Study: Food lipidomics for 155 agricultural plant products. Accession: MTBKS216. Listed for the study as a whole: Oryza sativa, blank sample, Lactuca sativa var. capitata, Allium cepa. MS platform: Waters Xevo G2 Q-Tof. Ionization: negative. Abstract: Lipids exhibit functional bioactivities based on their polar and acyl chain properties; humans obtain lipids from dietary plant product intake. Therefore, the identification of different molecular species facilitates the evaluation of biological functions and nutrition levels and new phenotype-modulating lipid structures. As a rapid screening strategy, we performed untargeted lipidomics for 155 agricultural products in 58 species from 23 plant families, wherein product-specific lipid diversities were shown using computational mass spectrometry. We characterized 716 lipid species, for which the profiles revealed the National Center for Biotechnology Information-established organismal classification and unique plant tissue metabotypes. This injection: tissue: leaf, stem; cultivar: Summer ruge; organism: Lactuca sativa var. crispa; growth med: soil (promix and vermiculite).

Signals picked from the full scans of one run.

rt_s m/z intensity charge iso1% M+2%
427 681.550 2.9e2 - - -
427 673.475 2.8e2 - - -
427 916.716 2.1e2 - - -
428 756.457 3.4e2 - - -
428 1421.949 2.5e2 - - -
428 562.523 6.8e2 - - -
428 669.444 6.4e2 1 58 -
428 144.881 3.6e2 - - -
428 681.535 2.5e2 - - -
428 842.587 2.3e2 - - -
428 734.462 2.3e2 - - -
428 698.480 1.8e2 - - -
429 795.625 4.8e2 - - -
429 691.434 4.7e2 - - -
429 1421.928 2.4e2 - - -
429 226.897 1.8e2 - - -
429 655.594 7.0e2 - - -
430 1446.963 6.0e2 - - -
430 195.809 3.6e2 - - -
430 756.446 2.7e2 - - -
430 199.803 2.0e2 - - -
431 137.008 2.7e2 - - -
431 692.440 2.4e2 - - -
431 134.033 1.8e2 - - -
431 673.619 3.1e2 - - -
431 670.458 4.2e2 - - -
431 1061.830 2.8e2 - - -
431 951.505 2.0e2 - - -
432 802.553 3.3e2 - - -
432 1445.929 5.4e2 1 74 -
432 697.475 5.0e2 - - -
432 187.943 1.6e2 - - -
432 1447.972 6.8e2 1 101 -
432 1445.969 6.5e2 - - -
432 694.456 5.1e2 - - -
432 938.554 2.3e2 - - -
433 124.052 2.7e2 - - -
433 1446.960 5.5e2 - - -
433 818.587 5.4e2 - - -
433 322.717 2.5e2 - - -
433 767.425 1.7e2 - - -
433 691.432 5.4e2 - - -
433 195.809 3.5e2 - - -
433 792.419 2.5e2 - - -
433 871.629 2.2e2 - - -
433 199.811 2.1e2 - - -
434 123.057 2.4e2 - - -
434 142.884 2.3e2 - - -
434 870.614 4.3e2 - - -
434 694.454 4.0e2 - - -
435 697.466 3.5e2 - - -
435 563.531 2.8e2 - - -
435 1467.955 2.1e2 - - -
435 139.009 1.5e2 - - -
435 106.040 1.7e2 - - -
435 696.466 5.6e2 - - -
435 1443.953 3.5e2 - - -
435 791.419 2.8e2 - - -
435 136.054 2.0e2 - - -
436 1449.954 2.8e2 - - -
436 942.739 2.4e2 - - -
436 769.416 2.3e2 - - -
436 734.465 2.8e2 - - -
436 941.738 2.5e2 - - -
436 182.836 2.0e2 - - -
436 219.844 1.8e2 - - -
437 842.603 1.8e2 - - -
437 134.038 2.1e2 - - -
437 699.512 1.7e2 - - -
437 670.448 4.1e2 - - -
437 1443.926 2.4e2 - - -
438 937.531 2.9e2 - - -
438 123.052 2.5e2 - - -
438 146.881 2.0e2 - - -
438 1421.949 1.6e2 - - -
438 669.456 7.0e2 - - -
438 144.883 4.1e2 - - -
438 534.536 4.1e2 - - -
438 769.438 2.8e2 - - -
438 870.629 2.6e2 1 78 -
439 286.751 2.2e2 - - -
439 187.941 2.1e2 - - -
439 929.756 1.6e2 - - -
439 1448.980 4.3e2 1 75 -
439 142.882 1.8e2 - - -
439 698.475 3.0e2 - - -
439 793.414 2.7e2 - - -
439 633.615 2.1e2 - - -
439 124.053 1.8e2 - - -
439 842.594 3.4e2 - - -
439 139.006 2.9e2 - - -
439 157.051 2.8e2 - - -
440 144.879 3.6e2 - - -
440 731.430 2.2e2 - - -
440 1448.958 4.3e2 1 74 -
440 106.041 2.3e2 - - -
440 846.714 1.9e2 - - -
440 180.842 6.8e2 - - -
440 1447.972 4.8e2 - - -
440 754.427 2.5e2 1 48 -
441 320.715 3.1e2 - - -
441 673.488 2.1e2 - - -
441 1443.933 3.7e2 - - -
441 698.488 2.2e2 - - -
441 929.752 2.2e2 - - -
441 562.526 4.6e2 1 23 -
441 845.699 2.6e2 - - -
441 124.050 1.7e2 - - -
442 197.805 2.6e2 - - -
442 930.744 2.3e2 - - -
442 697.480 5.4e2 - - -
442 791.416 3.2e2 - - -
442 142.883 2.6e2 - - -
442 871.624 2.6e2 - - -
442 123.056 1.8e2 - - -
442 322.715 4.2e2 - - -
443 870.623 2.7e2 - - -
443 124.047 4.0e2 - - -
443 845.712 3.0e2 - - -
443 802.569 2.0e2 - - -
443 148.051 1.6e2 - - -
443 1424.944 1.6e2 - - -
443 951.499 2.2e2 - - -
443 1113.863 2.1e2 - - -
444 691.444 3.0e2 - - -
444 938.532 2.5e2 - - -
444 187.939 1.9e2 - - -
444 120.055 2.4e2 - - -
444 699.495 2.0e2 - - -
444 180.838 6.7e2 - - -
444 942.738 5.1e2 - - -
444 1444.924 3.4e2 - - -
444 769.433 2.1e2 - - -
444 127.052 1.6e2 - - -
445 842.603 4.0e2 - - -
445 929.755 3.8e2 - - -
445 607.614 3.0e2 - - -
445 673.469 2.8e2 - - -
445 144.881 2.7e2 - - -
445 791.418 2.6e2 - - -
445 734.457 1.5e2 - - -
445 1422.958 2.5e2 1 68 -
445 628.569 2.2e2 - - -
445 142.877 1.8e2 - - -
445 800.544 1.8e2 - - -
445 871.624 1.8e2 - - -
445 1449.953 2.0e2 - - -
445 1065.859 1.9e2 - - -
446 197.808 3.7e2 - - -
446 843.598 2.2e2 - - -
446 123.051 2.2e2 - - -
446 778.440 2.0e2 - - -
446 956.761 1.7e2 - - -
447 1445.936 3.6e2 - - -
447 691.428 3.8e2 - - -
447 1449.973 3.3e2 1 44 -
447 669.459 6.3e2 - - -
447 941.742 5.1e2 - - -
447 700.604 3.1e2 - - -
447 756.444 2.5e2 - - -
447 288.755 1.8e2 - - -
447 685.487 1.7e2 - - -
447 793.414 1.5e2 - - -
448 699.616 3.7e2 - - -
448 142.882 2.6e2 - - -
448 144.879 2.3e2 - - -
448 1447.984 5.0e2 - - -
448 195.806 4.2e2 - - -
448 197.809 3.9e2 - - -
448 692.433 3.0e2 - - -
448 791.430 2.8e2 - - -
448 562.513 2.4e2 - - -
448 672.471 6.1e2 1 48 -
448 972.758 2.2e2 - - -
448 699.505 1.7e2 - - -
448 157.929 1.6e2 - - -
449 955.750 6.4e2 - - -
449 107.025 1.6e2 - - -
449 1448.978 2.7e2 - - -
449 870.626 2.9e2 - - -
450 694.456 6.6e2 - - -
450 142.880 3.4e2 - - -
450 322.711 2.3e2 - - -
450 956.769 3.7e2 - - -
450 1447.946 4.8e2 - - -
450 148.053 1.8e2 - - -
450 842.597 1.7e2 - - -
451 933.729 6.1e2 - - -
451 669.457 5.3e2 - - -
451 691.441 3.7e2 - - -
451 870.616 2.2e2 - - -
451 199.808 1.7e2 - - -
451 187.944 1.5e2 - - -
451 938.540 3.0e2 - - -
451 991.803 2.3e2 - - -
451 758.468 2.0e2 - - -
451 846.713 2.0e2 - - -
452 961.747 3.2e2 - - -
452 144.883 3.0e2 - - -
452 990.807 2.2e2 - - -
